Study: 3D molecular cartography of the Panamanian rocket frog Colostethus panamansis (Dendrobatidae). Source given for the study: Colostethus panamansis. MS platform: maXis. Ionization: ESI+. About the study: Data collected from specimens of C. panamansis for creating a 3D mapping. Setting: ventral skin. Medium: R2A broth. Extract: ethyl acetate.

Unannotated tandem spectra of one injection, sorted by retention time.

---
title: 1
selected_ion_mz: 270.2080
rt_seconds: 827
peak_mz: [225.159, 168.100, 226.157, 140.109, 226.145, 207.148, 167.116, 169.102, 224.128, 208.157, 167.074, 127.092, 98.058, 113.085, 150.093, 141.111, 186.104, 179.115, 97.065, 100.077, 227.144, 191.091, 171.039, 196.108, 211.151, 95.961, 172.081, 123.103]
ab: [100, 40, 17, 16, 16, 15, 13, 11, 7, 6, 5, 5, 4, 4, 4, 4, 4, 4, 4, 3, 3, 3, 3, 3, 3, 3, 3, 3]

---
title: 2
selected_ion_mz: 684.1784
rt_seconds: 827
peak_mz: [359.027, 225.042, 429.084, 239.093, 355.070, 299.058, 360.031, 356.071, 357.064, 223.063, 361.025, 341.017, 221.087, 167.058, 285.008, 418.994, 240.092, 400.985, 226.042, 303.020, 495.262, 496.265, 253.106, 343.017, 682.615, 133.080, 419.992, 141.161]
ab: [100, 83, 55, 54, 42, 35, 30, 28, 26, 25, 24, 24, 24, 19, 17, 14, 14, 13, 12, 12, 12, 11, 11, 10, 10, 9, 9, 9]

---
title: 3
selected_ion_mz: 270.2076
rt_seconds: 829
peak_mz: [225.157, 168.100, 140.108, 226.146, 207.144, 167.120, 126.094, 179.118, 112.076, 148.083, 169.081, 152.108, 98.055, 149.109, 218.108, 230.134, 268.271, 148.114, 172.978, 109.099, 208.151, 232.136, 211.146, 226.103, 180.136]
ab: [100, 41, 24, 23, 18, 10, 10, 8, 5, 5, 4, 4, 3, 3, 3, 3, 3, 3, 2, 2, 2, 2, 2, 2, 2]

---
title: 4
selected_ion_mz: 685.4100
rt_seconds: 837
peak_mz: [251.036, 345.144, 176.065, 208.889, 217.101, 434.910, 409.052, 399.151, 683.617, 165.052, 490.973, 366.128, 223.057, 570.188, 136.052, 382.089, 559.513, 163.073, 360.998, 642.060, 299.049, 383.007, 210.066, 492.357, 668.939, 255.131, 383.113, 216.926]
ab: [100, 79, 73, 69, 66, 58, 57, 50, 50, 49, 49, 48, 48, 47, 46, 46, 45, 44, 42, 42, 42, 42, 41, 41, 40, 40, 40, 39]

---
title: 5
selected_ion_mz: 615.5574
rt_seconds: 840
peak_mz: [613.559, 559.520, 361.267, 206.885, 219.117, 283.107, 560.521, 251.126, 613.513, 103.008, 237.109, 274.887, 245.914, 339.173, 216.919, 188.973, 226.952, 499.308, 595.220, 378.267, 327.147, 437.241, 179.178, 272.863, 218.927, 131.007, 175.044, 431.359]
ab: [100, 60, 39, 36, 36, 31, 31, 27, 25, 24, 24, 24, 22, 22, 21, 21, 20, 20, 19, 19, 18, 18, 18, 17, 17, 17, 16, 15]

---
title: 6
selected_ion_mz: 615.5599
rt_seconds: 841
peak_mz: [216.918, 613.558, 559.513, 226.948, 441.177, 333.128, 303.179, 131.006, 218.920, 177.071, 527.435, 428.022, 129.090, 423.235, 482.260, 167.031, 235.115, 239.073, 613.619, 124.083, 183.198, 390.250, 401.219, 140.957, 164.997, 347.976, 239.018, 216.872]
ab: [100, 99, 41, 38, 34, 34, 29, 28, 24, 22, 22, 21, 20, 20, 20, 18, 18, 18, 18, 18, 18, 18, 18, 17, 17, 17, 17, 17]

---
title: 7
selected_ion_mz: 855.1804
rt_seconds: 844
peak_mz: [355.070, 357.066, 359.027, 356.069, 223.061, 299.058, 216.920, 360.024, 429.089, 361.028, 300.068, 285.006, 431.090, 372.100, 446.123, 301.067, 373.089, 268.971, 691.504, 224.080, 167.055, 358.071, 226.949, 851.517, 341.019, 352.908, 587.536, 225.040]
ab: [100, 48, 48, 47, 32, 29, 26, 23, 21, 19, 18, 17, 16, 15, 15, 14, 13, 12, 12, 12, 11, 11, 11, 11, 10, 10, 10, 9]

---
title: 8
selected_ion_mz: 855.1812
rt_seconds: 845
peak_mz: [355.065, 356.073, 357.069, 299.063, 359.024, 301.062, 360.026, 373.092, 223.065, 226.952, 587.541, 285.009, 358.063, 371.104, 361.031, 225.042, 429.089, 286.017, 387.006, 445.113, 216.923, 206.895, 300.068, 344.861, 332.836, 400.834, 361.085, 264.861]
ab: [100, 93, 68, 66, 62, 56, 51, 44, 42, 42, 39, 39, 37, 35, 30, 26, 26, 25, 23, 23, 23, 21, 20, 19, 18, 18, 17, 17]

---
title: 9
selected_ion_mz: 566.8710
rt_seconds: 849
peak_mz: [226.951, 310.309, 282.279, 158.963, 311.310, 283.281, 299.306, 309.325, 327.332, 281.291, 227.953, 300.311, 312.309, 362.928, 284.282, 337.239, 162.051, 469.375, 437.173, 175.033, 217.040, 159.002, 465.305, 565.362]
ab: [100, 76, 69, 49, 32, 15, 14, 14, 13, 10, 8, 7, 5, 5, 4, 3, 3, 2, 2, 2, 2, 2, 2, 2]

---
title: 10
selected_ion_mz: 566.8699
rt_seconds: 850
peak_mz: [226.951, 282.278, 310.311, 158.963, 311.312, 299.305, 281.294, 309.321, 327.338, 283.278, 300.304, 362.924, 328.338, 227.952, 228.954, 229.003]
ab: [100, 41, 40, 38, 12, 10, 9, 7, 5, 5, 4, 3, 2, 2, 2, 2]

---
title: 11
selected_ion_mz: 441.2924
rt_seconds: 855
peak_mz: [312.180, 396.248, 423.296, 181.123, 313.183, 107.086, 298.165, 209.118, 341.204, 403.271, 227.126, 381.286, 397.248, 382.235, 284.183, 125.097, 378.237, 292.198, 285.189, 210.148, 267.178, 335.154, 168.112, 424.309, 379.244, 199.131, 297.195, 113.107]
ab: [100, 76, 24, 20, 17, 13, 13, 10, 10, 9, 9, 9, 9, 8, 8, 7, 6, 6, 5, 5, 5, 5, 5, 4, 4, 4, 4, 4]

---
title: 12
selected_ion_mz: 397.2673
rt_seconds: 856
peak_mz: [336.229, 291.169, 337.229, 292.170, 197.127, 206.115, 208.131, 234.113, 194.084, 263.175, 236.120, 154.083, 205.092, 168.102, 338.233, 105.069, 291.235, 209.127, 95.085, 188.108, 121.066, 275.132, 183.115, 254.982, 308.319, 197.088, 338.202, 149.058]
ab: [100, 69, 20, 9, 8, 6, 6, 6, 5, 4, 4, 4, 3, 3, 3, 3, 3, 3, 3, 3, 3, 3, 2, 2, 2, 2, 2, 2]

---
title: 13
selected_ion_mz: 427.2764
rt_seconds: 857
peak_mz: [298.164, 381.286, 382.239, 382.273, 270.166, 299.165, 383.242, 185.120, 337.232, 280.154, 107.087, 370.232, 103.121, 336.232, 195.101, 409.284, 167.109, 363.276, 196.108, 324.329, 324.229, 97.069, 279.174, 237.110, 312.207, 389.247, 125.105, 380.434]
ab: [100, 39, 34, 33, 16, 14, 13, 12, 12, 11, 11, 10, 9, 9, 8, 7, 7, 7, 6, 6, 6, 6, 5, 5, 5, 4, 4, 4]

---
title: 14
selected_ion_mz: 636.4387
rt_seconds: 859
peak_mz: [495.441, 496.442, 493.423, 211.206, 109.100, 494.425, 285.237, 104.126, 633.377, 149.138, 238.144, 226.217, 497.453, 326.758, 158.964, 183.171, 195.087, 251.005, 634.398, 97.101, 263.237, 392.974, 312.254, 566.836, 305.094, 339.050, 434.181, 95.084]
ab: [100, 30, 22, 17, 12, 10, 8, 6, 6, 6, 5, 5, 5, 5, 4, 4, 4, 4, 4, 4, 4, 4, 4, 4, 4, 4, 4, 4]

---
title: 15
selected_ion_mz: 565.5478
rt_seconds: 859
peak_mz: [310.311, 282.279, 311.315, 281.294, 327.335, 309.328, 299.309, 283.282, 563.368, 300.309, 176.068, 210.146, 253.143, 116.073, 191.144, 229.146, 193.124, 141.068, 292.907, 135.966, 505.311, 309.284, 389.183, 185.050, 562.504, 329.348, 190.042, 463.243]
ab: [100, 74, 26, 19, 16, 12, 12, 10, 6, 6, 5, 4, 4, 4, 4, 4, 3, 3, 3, 3, 3, 3, 3, 3, 3, 3, 3, 3]

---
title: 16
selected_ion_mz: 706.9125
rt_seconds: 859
peak_mz: [341.204, 454.289, 212.163, 567.373, 219.134, 455.295, 342.213, 497.275, 355.233, 610.363, 184.169, 426.296, 220.139, 201.126, 314.205, 563.388, 213.163, 568.377, 479.266, 695.431, 235.129, 315.172, 427.291, 611.357, 184.074, 215.138, 442.263, 297.157]
ab: [100, 94, 53, 51, 36, 30, 26, 16, 16, 16, 15, 15, 13, 13, 13, 13, 12, 11, 11, 10, 10, 10, 10, 10, 9, 9, 8, 8]

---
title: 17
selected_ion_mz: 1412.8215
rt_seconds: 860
peak_mz: [567.373, 1307.815, 863.527, 1176.727, 994.620, 881.528, 1308.818, 454.292, 1177.724, 695.433, 568.374, 1309.829, 995.623, 1194.728, 1178.726, 882.538, 864.520, 782.461, 1195.737, 996.613, 455.291, 718.433, 1081.643, 865.510, 341.206, 696.425, 1082.659, 1063.656]
ab: [100, 97, 87, 79, 65, 56, 52, 47, 45, 35, 35, 34, 29, 26, 24, 23, 23, 22, 21, 20, 18, 17, 15, 15, 15, 15, 15, 15]

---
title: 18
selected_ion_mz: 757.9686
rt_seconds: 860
peak_mz: [103.123, 567.370, 454.286, 695.439, 617.480, 341.208, 455.300, 355.231, 588.294, 568.370, 615.465, 482.300, 343.240, 741.474, 436.272, 184.071, 139.084, 342.866, 342.221, 599.472, 134.055, 655.295, 263.203, 297.129, 407.238, 644.855, 115.960, 333.278]
ab: [100, 55, 42, 28, 16, 16, 15, 12, 12, 10, 10, 10, 10, 10, 9, 9, 9, 9, 9, 8, 8, 8, 8, 8, 8, 8, 8, 8]

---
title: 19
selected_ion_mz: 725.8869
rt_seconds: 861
peak_mz: [673.388, 603.346, 673.887, 555.805, 659.392, 602.846, 556.307, 716.906, 659.897, 503.292, 560.302, 454.294, 212.162, 219.135, 650.883, 560.813, 341.212, 561.308, 717.398, 538.802, 611.811, 375.197, 516.783, 556.801, 620.822, 680.957, 547.817, 438.764]
ab: [100, 98, 95, 89, 86, 86, 63, 54, 52, 43, 42, 40, 39, 35, 35, 34, 33, 32, 32, 30, 28, 27, 25, 25, 25, 24, 24, 22]

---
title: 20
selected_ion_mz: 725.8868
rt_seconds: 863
peak_mz: [555.807, 717.407, 673.394, 341.202, 716.903, 602.842, 184.166, 673.885, 659.393, 560.302, 556.314, 682.890, 674.422, 673.928, 710.899, 212.164, 620.337, 547.307, 554.311, 640.782, 616.850, 433.246, 626.370, 516.790, 560.811, 499.262, 459.747, 446.248]
ab: [100, 68, 62, 46, 45, 42, 41, 36, 36, 35, 32, 29, 29, 29, 28, 27, 26, 26, 25, 24, 22, 22, 21, 21, 21, 20, 20, 20]

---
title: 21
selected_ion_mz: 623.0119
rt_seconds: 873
peak_mz: [540.004, 558.013, 477.989, 393.968, 475.993, 455.986, 413.979, 541.012, 415.975, 331.958, 457.983, 329.961, 351.956, 289.943, 287.944, 416.953, 478.987, 290.929, 559.020, 311.944, 391.976, 333.946, 291.936]
ab: [100, 36, 28, 25, 22, 21, 14, 14, 14, 10, 9, 9, 8, 7, 7, 6, 5, 5, 5, 5, 4, 4, 4]

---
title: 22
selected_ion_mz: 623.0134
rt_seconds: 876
peak_mz: [540.004, 477.988, 558.014, 475.993, 455.985, 393.969, 413.974, 541.009, 331.952, 415.970, 351.960, 289.940, 290.927, 353.955, 311.944, 457.982, 333.950, 559.025, 352.939, 373.957, 287.948, 204.974, 267.944, 309.955, 291.934]
ab: [100, 43, 33, 23, 22, 21, 14, 13, 12, 12, 11, 10, 6, 6, 6, 5, 5, 4, 4, 4, 4, 4, 4, 4, 4]

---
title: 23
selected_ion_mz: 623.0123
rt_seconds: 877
peak_mz: [540.006, 477.989, 558.018, 393.971, 475.991, 455.987, 331.953, 413.976, 415.971, 541.009, 351.959, 289.942, 373.961, 478.982, 353.951, 290.926, 391.975, 291.940, 248.979, 269.940, 496.000]
ab: [100, 39, 37, 27, 25, 21, 15, 14, 14, 12, 8, 8, 6, 6, 6, 6, 5, 5, 4, 4, 4]

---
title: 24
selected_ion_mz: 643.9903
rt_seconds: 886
peak_mz: [462.788, 286.905, 538.758, 362.795, 394.945, 415.802, 613.004, 172.954, 456.796, 476.293, 348.741, 515.785, 625.994, 543.211, 471.862, 372.972, 217.042, 492.728, 520.227, 555.700, 482.924, 227.027, 384.885, 195.077, 562.843, 499.356, 520.639, 559.931]
ab: [100, 99, 87, 85, 72, 71, 71, 69, 68, 67, 64, 64, 62, 62, 60, 59, 58, 57, 57, 57, 56, 54, 54, 54, 54, 52, 52, 51]

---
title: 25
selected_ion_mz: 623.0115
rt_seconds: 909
peak_mz: [540.006, 477.987, 558.018, 393.971, 455.986, 475.992, 413.978, 541.010, 415.971, 331.953, 457.982, 289.941, 351.957, 391.976, 290.928, 287.947, 311.949, 247.931, 559.017, 309.951, 349.966]
ab: [100, 45, 36, 25, 25, 22, 17, 16, 15, 12, 11, 9, 8, 6, 5, 5, 5, 4, 4, 4, 4]

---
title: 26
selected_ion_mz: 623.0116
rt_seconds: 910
peak_mz: [540.006, 477.990, 558.017, 475.993, 393.971, 455.988, 415.973, 413.976, 541.008, 331.953, 351.961, 289.943, 457.984, 373.965, 291.940, 478.990, 290.928, 559.026, 269.935, 333.945, 125.991, 353.959]
ab: [100, 38, 32, 26, 24, 21, 18, 15, 14, 12, 9, 6, 6, 6, 6, 6, 5, 5, 5, 5, 5, 4]

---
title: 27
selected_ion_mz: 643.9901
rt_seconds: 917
peak_mz: [328.940, 277.071, 367.143, 414.467, 495.526, 319.935, 587.718, 378.900, 504.767, 460.822, 471.148, 456.012, 296.933, 332.891, 560.789, 637.969, 454.914, 624.991, 473.716, 479.982, 450.841, 494.727]
ab: [100, 80, 77, 68, 68, 67, 67, 67, 66, 64, 56, 55, 54, 54, 54, 54, 52, 52, 52, 51, 50, 50]

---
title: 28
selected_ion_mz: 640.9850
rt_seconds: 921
peak_mz: [602.018, 605.704, 167.158, 446.758, 584.722, 500.796, 555.818, 569.847, 603.034, 473.726, 206.044, 413.834, 237.109, 411.072, 521.302, 542.841, 98.095, 539.989, 272.136, 465.924, 619.951]
ab: [100, 36, 26, 26, 25, 24, 23, 23, 23, 22, 21, 21, 21, 20, 20, 20, 19, 19, 19, 19, 18]

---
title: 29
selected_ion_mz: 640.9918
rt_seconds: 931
peak_mz: [602.020, 622.043, 221.047, 514.802, 181.017, 603.023, 306.061, 424.871, 428.306, 445.314, 552.256, 570.794, 463.901, 509.884, 351.732, 285.970, 480.036, 536.657, 552.791, 381.790, 221.922, 240.880, 533.609, 430.677, 468.769]
ab: [100, 78, 50, 50, 49, 49, 45, 42, 42, 42, 42, 41, 40, 40, 39, 38, 38, 38, 38, 37, 36, 36, 36, 35, 35]

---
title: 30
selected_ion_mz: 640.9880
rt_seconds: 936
peak_mz: [602.017, 497.724, 210.915, 498.782, 343.042, 472.906, 203.069, 460.983, 522.003, 552.611, 468.759, 567.834, 428.764, 546.932, 486.141, 303.872, 507.362, 513.686, 294.868, 417.359, 140.068, 528.070, 595.781, 454.702, 518.023, 311.952]
ab: [100, 64, 45, 44, 42, 42, 38, 37, 37, 35, 34, 34, 33, 33, 31, 29, 27, 27, 27, 27, 26, 26, 26, 25, 25, 25]

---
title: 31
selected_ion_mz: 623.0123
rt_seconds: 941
peak_mz: [540.005, 477.988, 558.016, 475.994, 393.971, 455.987, 331.955, 415.970, 413.975, 541.007, 351.959, 289.943, 457.982, 373.964, 559.021, 353.953, 333.949, 309.951, 311.948, 329.959, 269.936, 395.968, 290.929, 478.984, 287.948, 245.935]
ab: [100, 40, 32, 26, 24, 20, 17, 16, 15, 11, 9, 8, 8, 5, 5, 5, 5, 5, 5, 5, 5, 5, 4, 4, 4, 4]

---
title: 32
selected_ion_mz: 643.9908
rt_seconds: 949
peak_mz: [602.022, 412.753, 584.748, 552.284, 477.007, 488.285, 481.986, 99.007, 386.850, 157.043, 290.001, 410.824, 298.931, 513.537, 514.245, 491.747, 506.305, 627.603, 544.929, 472.296, 500.733, 585.901, 485.791, 424.695, 339.906, 358.998]
ab: [100, 29, 28, 27, 23, 20, 19, 19, 18, 18, 18, 18, 18, 18, 17, 17, 17, 17, 16, 16, 16, 16, 16, 15, 15, 15]

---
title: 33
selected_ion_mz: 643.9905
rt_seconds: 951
peak_mz: [602.024, 230.043, 331.860, 603.794, 345.169, 354.091, 382.872, 497.886, 489.585, 622.033, 630.245, 520.057, 596.714, 346.095]
ab: [100, 44, 37, 31, 29, 26, 25, 25, 24, 24, 24, 23, 23, 23]

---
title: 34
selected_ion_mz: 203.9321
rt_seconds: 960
peak_mz: [203.936, 167.916, 185.925, 168.919, 201.942, 149.908, 148.934, 186.935, 166.954, 146.067, 113.944, 177.909, 148.962, 183.925, 184.103, 185.952, 146.932, 169.909, 180.009, 140.946]
ab: [100, 35, 34, 11, 11, 11, 10, 8, 8, 8, 7, 7, 6, 6, 6, 6, 6, 6, 6, 5]

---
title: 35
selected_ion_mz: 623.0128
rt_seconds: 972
peak_mz: [540.006, 477.989, 558.018, 393.972, 455.987, 475.994, 415.973, 413.978, 541.009, 331.953, 351.961, 289.941, 478.988, 269.935, 291.939, 353.954, 457.982, 125.992, 287.947, 395.967, 329.959, 559.019, 373.963, 290.926]
ab: [100, 35, 34, 23, 21, 19, 16, 13, 12, 10, 8, 7, 6, 6, 5, 5, 5, 5, 5, 5, 4, 4, 4, 4]

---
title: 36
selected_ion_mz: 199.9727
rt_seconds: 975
peak_mz: [184.955, 166.945, 183.909, 182.959, 185.951, 103.049, 149.934, 165.920, 155.977, 177.954, 96.935, 164.942, 168.922]
ab: [100, 44, 38, 14, 13, 12, 12, 11, 11, 10, 10, 10, 9]

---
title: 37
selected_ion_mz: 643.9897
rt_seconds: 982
peak_mz: [602.026, 189.035, 544.738, 628.827, 466.131, 576.747, 413.776, 624.023, 227.958, 583.702, 219.997, 200.992, 331.940, 542.008]
ab: [100, 44, 40, 37, 34, 31, 29, 28, 28, 28, 27, 26, 26, 26]

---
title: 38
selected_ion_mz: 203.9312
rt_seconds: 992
peak_mz: [167.920, 185.926, 166.945, 184.957, 149.908, 148.928, 162.905, 113.060, 168.930, 150.961, 186.955, 166.915, 138.956, 160.912, 185.959, 176.987, 164.949, 187.909]
ab: [100, 94, 43, 39, 33, 16, 16, 15, 15, 15, 14, 14, 13, 13, 12, 12, 12, 11]

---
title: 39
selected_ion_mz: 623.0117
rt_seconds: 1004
peak_mz: [540.006, 477.989, 558.015, 393.970, 475.994, 455.987, 415.973, 413.977, 541.007, 331.953, 351.959, 289.942, 457.983, 353.954, 478.989, 373.962, 333.950, 559.020, 391.972]
ab: [100, 39, 34, 23, 21, 20, 15, 14, 12, 11, 9, 7, 6, 6, 6, 5, 5, 5, 4]

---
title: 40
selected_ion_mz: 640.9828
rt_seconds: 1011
peak_mz: [602.024, 289.977, 472.963, 141.072, 334.976, 606.990, 190.102, 317.838, 378.922, 638.974, 622.024]
ab: [100, 42, 35, 34, 33, 32, 26, 26, 25, 24, 24]

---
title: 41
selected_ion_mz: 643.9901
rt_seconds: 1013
peak_mz: [602.020, 517.995, 228.973, 619.960, 456.949, 640.980, 284.290, 604.005, 140.095, 307.927, 541.997]
ab: [100, 35, 25, 23, 23, 22, 22, 20, 19, 19, 18]

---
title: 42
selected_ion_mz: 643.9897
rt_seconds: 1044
peak_mz: [602.034, 352.789, 562.007, 261.111, 414.807, 509.871, 582.634, 538.759, 403.689]
ab: [100, 52, 49, 47, 40, 40, 39, 38, 36]

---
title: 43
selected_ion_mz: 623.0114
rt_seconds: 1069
peak_mz: [540.005, 477.988, 558.017, 393.969, 475.994, 455.987, 413.977, 415.972, 541.007, 331.953, 351.959, 289.942, 457.981, 353.955, 287.946, 269.935, 373.965, 333.950]
ab: [100, 38, 29, 25, 23, 18, 15, 13, 12, 10, 8, 8, 6, 5, 4, 4, 4, 4]

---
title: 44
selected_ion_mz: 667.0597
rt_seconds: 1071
peak_mz: [622.029, 623.039, 540.011, 558.024, 463.325, 477.983, 415.967, 517.137, 532.632]
ab: [100, 13, 10, 4, 3, 2, 2, 2, 2]

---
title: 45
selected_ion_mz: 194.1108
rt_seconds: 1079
peak_mz: [135.044, 107.049, 109.066, 184.954, 108.050, 169.031, 154.024, 136.045, 130.924, 137.048, 143.008, 153.926, 173.022, 148.109, 121.098, 174.976]
ab: [100, 46, 13, 7, 6, 6, 6, 6, 5, 5, 5, 5, 5, 4, 4, 4]

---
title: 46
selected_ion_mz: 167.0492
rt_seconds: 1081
peak_mz: [151.025, 133.014, 154.025, 165.028, 115.031, 114.951]
ab: [100, 36, 10, 10, 8, 8]

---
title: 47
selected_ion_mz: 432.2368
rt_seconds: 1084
peak_mz: [137.072, 182.127, 125.072, 249.162, 221.162, 387.195, 222.168, 183.133, 276.106, 103.122, 359.210, 388.166, 226.932, 288.879, 414.301, 347.967, 183.098, 339.899, 202.084, 273.106, 138.070, 246.966, 136.116, 337.818, 193.131, 270.080, 352.116, 398.959]
ab: [100, 49, 33, 27, 26, 18, 11, 10, 10, 9, 9, 8, 8, 7, 7, 7, 7, 7, 6, 6, 6, 6, 6, 6, 6, 6, 6, 6]

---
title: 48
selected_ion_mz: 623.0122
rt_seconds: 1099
peak_mz: [540.006, 477.988, 558.017, 393.970, 455.987, 475.992, 413.976, 415.972, 541.007, 331.954, 351.959, 289.943, 457.981, 269.937, 353.954, 333.948, 373.965, 478.989, 559.018, 291.935, 287.948]
ab: [100, 36, 33, 22, 20, 19, 15, 14, 12, 12, 8, 8, 7, 5, 5, 5, 5, 5, 5, 5, 4]

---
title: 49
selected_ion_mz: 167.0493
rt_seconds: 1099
peak_mz: [151.025, 133.010, 134.014, 139.025, 107.067, 141.965, 124.082]
ab: [100, 42, 34, 27, 24, 23, 17]

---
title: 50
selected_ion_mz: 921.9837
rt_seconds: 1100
peak_mz: [736.799, 776.339, 245.036, 301.896, 490.018, 790.382, 919.232, 698.234, 732.951, 554.928, 576.113, 648.958, 297.202, 480.862, 307.708, 883.447, 255.111, 301.070, 520.826, 522.218, 584.192]
ab: [100, 93, 91, 90, 90, 89, 87, 86, 86, 85, 85, 83, 82, 82, 79, 77, 76, 76, 75, 73, 73]

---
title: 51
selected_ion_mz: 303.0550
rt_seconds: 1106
peak_mz: [284.296, 106.086, 255.156, 239.851, 133.095, 132.982, 205.861, 243.138, 285.288, 140.984, 286.183, 258.275]
ab: [100, 82, 66, 64, 54, 49, 47, 47, 47, 45, 45, 43]
